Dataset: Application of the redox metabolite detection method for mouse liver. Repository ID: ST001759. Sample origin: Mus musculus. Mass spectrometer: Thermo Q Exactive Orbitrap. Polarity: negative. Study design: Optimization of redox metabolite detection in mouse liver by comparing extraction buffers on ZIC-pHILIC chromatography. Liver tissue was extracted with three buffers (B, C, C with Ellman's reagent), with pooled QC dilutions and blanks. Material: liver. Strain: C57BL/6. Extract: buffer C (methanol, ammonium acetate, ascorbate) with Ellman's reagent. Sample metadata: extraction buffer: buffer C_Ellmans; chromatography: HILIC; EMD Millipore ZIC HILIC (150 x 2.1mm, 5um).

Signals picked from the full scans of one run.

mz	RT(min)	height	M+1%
91.022	9.59	9.1e5	-
373.083	9.59	6.7e5	16
89.024	9.62	1.2e6	-
78.959	9.62	8.7e5	-
146.046	9.69	1.2e7	5
102.056	9.69	9.1e5	-
394.966	9.72	3.3e7	16
306.985	9.72	2.4e6	13
128.035	9.72	2.0e6	5
545.065	9.72	1.7e6	25
257.982	9.72	1.2e6	13
286.060	9.72	9.5e5	9
155.993	9.72	8.9e5	-
570.999	9.72	7.0e5	21
214.049	9.74	2.3e6	6
143.108	9.74	7.2e5	-
503.084	9.81	6.7e5	-
304.061	9.84	3.5e7	11
153.997	9.84	3.3e7	7
558.066	9.84	2.7e6	21
381.543	9.84	1.6e6	10
182.059	9.84	1.3e6	-
251.024	9.84	1.2e6	19
503.055	9.86	5.2e7	19
394.965	9.86	3.3e7	16
339.076	9.86	2.8e6	14
94.981	9.86	2.6e6	-
306.985	9.86	2.4e6	15
566.980	9.86	2.2e6	17
347.039	9.86	2.2e6	11
481.040	9.86	1.9e6	33
132.030	9.86	1.8e6	5
96.970	9.86	1.7e6	-
257.981	9.86	1.4e6	11
124.007	9.86	1.2e6	-
244.059	9.86	1.1e6	7
286.060	9.86	9.2e5	9
675.073	9.88	2.1e6	25
78.959	9.89	1.1e6	-
143.108	9.89	7.0e5	-
171.006	9.94	5.4e7	3
343.020	9.96	1.1e7	7
229.012	9.96	3.3e6	6
363.034	9.96	3.2e6	10
143.108	9.96	6.8e5	-
394.965	9.99	1.6e7	16
426.023	9.99	6.5e6	11
566.980	9.99	2.2e6	20
346.056	9.99	1.3e6	10
306.985	9.99	1.1e6	12
381.044	9.99	1.0e6	-
401.026	9.99	7.6e5	13
495.042	10.04	1.5e6	13
117.019	10.06	1.2e7	4
323.029	10.09	9.6e6	9
147.030	10.09	5.0e6	6
409.043	10.09	1.2e6	9
99.009	10.09	6.6e5	-
302.534	10.11	2.0e6	-
515.056	10.11	7.0e5	19
394.966	10.13	2.2e7	17
606.075	10.13	6.3e6	21
191.020	10.13	5.4e6	7
129.019	10.13	3.3e6	-
306.985	10.13	1.7e6	12
257.981	10.13	1.3e6	13
87.009	10.13	1.2e6	-
487.100	10.19	7.5e5	17
209.030	10.20	1.1e6	-
111.009	10.24	6.6e5	5
394.966	10.26	1.6e7	16
306.985	10.26	1.2e6	12
367.052	10.28	8.8e5	12
143.108	10.35	7.1e5	-
394.966	10.39	2.0e7	16
306.985	10.39	1.5e6	12
257.981	10.39	9.1e5	13
347.040	10.41	2.8e6	11
96.970	10.46	1.1e6	-
193.035	10.50	1.6e6	7
140.012	10.53	1.1e6	2
96.970	10.57	1.0e7	-
135.030	10.57	1.0e6	-
91.022	10.57	8.8e5	2
133.014	10.61	1.1e7	5
194.947	10.61	2.7e6	-
176.936	10.61	2.1e6	-
115.004	10.61	1.3e6	4
357.000	10.61	8.5e5	9
314.906	10.61	6.9e5	-
394.966	10.64	1.2e7	16
259.022	10.64	3.9e6	7
261.949	10.64	1.8e6	7
78.959	10.64	1.6e6	-
306.985	10.64	8.2e5	11
333.060	10.68	7.7e5	10
89.024	10.72	9.4e5	-
394.966	10.75	1.1e7	14
306.986	10.77	8.1e5	11
136.033	10.82	7.5e5	-
289.033	10.84	3.3e6	8
445.054	10.88	9.1e5	11
135.030	10.90	1.9e7	-
423.023	10.90	8.9e6	13
394.966	10.90	8.1e6	16
207.015	10.90	4.9e6	6
422.027	10.90	2.2e6	-
179.056	10.90	6.8e5	-
565.049	10.97	5.8e6	17
282.020	10.97	1.1e6	17
505.989	10.97	7.5e5	12
394.966	11.03	5.4e6	15
94.981	11.12	2.3e6	-
362.051	11.15	5.3e6	11
91.022	11.23	8.8e5	-
742.072	11.23	8.5e5	26
309.507	11.23	7.0e5	6
259.022	11.26	6.8e6	7
395.969	11.26	1.0e6	-
89.024	11.26	7.3e5	5
394.966	11.48	7.8e6	-
396.961	11.48	6.8e5	-
91.022	11.59	8.3e5	4
175.025	11.66	4.9e6	6
306.986	11.66	2.2e6	12
257.982	11.66	1.2e6	11
394.965	11.68	2.7e7	16
351.057	11.77	1.4e6	13
305.069	11.79	6.8e5	23
611.147	11.81	1.3e6	26
96.960	11.88	1.5e6	-
122.991	11.88	1.3e6	-
191.020	11.95	1.6e6	-
91.022	11.99	9.0e5	-
458.903	12.05	8.1e5	22
197.974	12.06	9.7e5	-
213.982	12.06	9.4e5	-
197.987	12.14	3.8e8	8
153.997	12.14	4.9e7	7
152.989	12.14	1.2e7	-
106.996	12.14	6.6e6	-
123.999	12.14	5.2e6	8
108.004	12.14	3.2e6	9
151.994	12.14	2.6e6	9
110.991	12.14	2.0e6	7
107.991	12.14	1.6e6	-
418.963	12.14	1.2e6	18
219.969	12.14	1.0e6	-
143.108	12.14	7.1e5	-
122.991	12.17	5.2e6	7
197.996	12.17	2.3e6	-
197.994	12.17	2.2e6	-
198.986	12.17	1.7e6	-
197.999	12.17	1.2e6	-
135.986	12.17	8.3e5	-
89.024	12.24	7.4e5	-
197.978	12.28	1.9e6	-
394.966	12.57	7.5e6	15
394.966	12.79	6.0e6	16
94.981	12.83	2.0e6	-
91.022	12.97	7.9e5	-
394.966	13.12	6.8e6	15
394.965	13.39	1.3e7	17
306.985	13.39	8.9e5	12
94.981	13.41	1.9e6	-
394.966	13.65	9.1e6	16
306.986	13.65	6.6e5	12
175.025	13.67	9.2e6	7
394.966	13.91	7.9e6	16
91.022	13.96	7.3e5	-
175.025	13.99	8.1e6	-
145.098	14.07	9.5e5	-
91.022	14.07	8.1e5	-
145.098	14.15	8.9e5	7
394.966	14.25	1.3e7	15
306.985	14.25	9.7e5	10
394.966	14.35	7.5e6	16
394.966	14.47	1.6e7	15
153.997	14.47	1.4e6	-
306.986	14.47	1.2e6	12
175.025	14.60	7.6e6	6
394.966	14.62	1.1e7	16
306.986	14.62	8.3e5	12
197.987	14.62	2.3e6	-
153.997	14.62	9.4e5	8
394.966	14.69	2.1e7	17
306.986	14.69	1.5e6	14
213.982	14.72	7.9e5	8
91.022	14.77	7.5e5	-
394.966	14.85	8.0e6	15
94.981	14.85	1.8e6	-
394.966	14.98	2.7e7	16
306.986	14.98	2.0e6	12
153.997	14.98	2.0e6	-
257.982	14.98	8.4e5	11
91.022	14.98	7.9e5	-
394.966	15.23	4.6e6	16
175.025	15.43	6.3e6	7
394.965	15.45	3.2e7	16
197.987	15.45	3.3e6	7
306.985	15.45	2.3e6	13
257.981	15.45	1.0e6	-
394.966	15.50	4.0e7	16
306.986	15.50	3.3e6	12
153.997	15.50	2.9e6	5
257.982	15.50	1.6e6	14
94.981	15.58	1.8e6	-
396.960	15.63	8.3e5	-
306.986	15.63	7.3e5	13
91.022	15.70	7.5e5	-
394.965	15.80	2.6e7	17
306.985	15.80	2.1e6	12
153.997	15.80	1.7e6	6
91.022	15.80	7.9e5	-
257.982	15.80	7.9e5	12
94.981	15.88	1.6e6	-
394.966	16.00	1.1e7	16
306.986	16.00	7.7e5	12
394.966	16.08	1.6e7	16
94.981	16.08	1.9e6	-
306.986	16.08	1.2e6	11
394.966	16.15	9.3e6	16
394.966	16.33	1.7e7	16
175.025	16.33	4.3e6	7
306.986	16.33	1.2e6	12
153.997	16.33	1.1e6	7
91.022	16.38	7.0e5	-
91.022	16.66	7.4e5	-
394.966	16.86	7.1e6	16
197.987	16.86	1.9e6	8
91.022	16.86	7.6e5	-
91.022	17.39	6.5e5	-
394.966	17.66	1.2e7	17
306.985	17.66	8.2e5	12
394.966	17.72	9.9e6	16
175.025	17.72	3.5e6	6
197.987	17.72	1.6e6	8
153.997	17.72	9.6e5	5
306.985	17.72	7.7e5	-
91.022	17.72	6.7e5	-
94.981	18.12	1.5e6	-
175.025	18.24	4.8e6	6
91.022	18.27	6.9e5	-
94.981	18.42	1.5e6	-
394.966	18.49	1.5e7	16
175.025	18.49	5.8e6	7
197.987	18.49	2.7e6	7
153.997	18.49	1.3e6	-
306.986	18.49	1.0e6	12
175.025	18.82	1.1e6	7
394.966	19.07	1.9e6	16
175.025	19.07	1.4e6	-
394.966	19.30	2.0e6	15
394.965	19.52	1.3e6	16
91.022	19.53	6.8e5	-
394.965	19.65	1.9e6	15
122.968	19.70	1.2e6	-
294.904	19.70	7.5e5	6
334.896	19.72	1.1e6	-
162.960	19.73	1.5e6	1
140.978	19.73	1.2e6	-
612.799	19.73	6.6e5	9
100.986	19.75	2.6e6	1
228.932	19.75	1.9e6	-
400.868	19.75	1.6e6	-
188.939	19.75	1.1e6	-
206.950	19.75	8.0e5	-
347.886	19.75	7.0e5	-
394.966	19.78	9.7e6	15
175.025	19.78	6.6e6	6
197.987	19.78	4.0e6	7
122.968	19.78	1.4e6	-
153.997	19.78	1.3e6	-
306.986	19.78	8.3e5	12
394.966	19.95	9.3e5	16
204.913	20.08	6.5e5	-
394.966	20.18	1.1e6	15
220.887	20.20	7.9e5	-
91.022	20.20	6.6e5	-
394.966	20.33	1.2e6	16
72.970	20.48	1.4e6	-
116.960	20.53	5.6e6	-
236.861	20.53	2.2e6	-
198.905	20.56	6.6e5	3
91.022	20.56	6.5e5	-
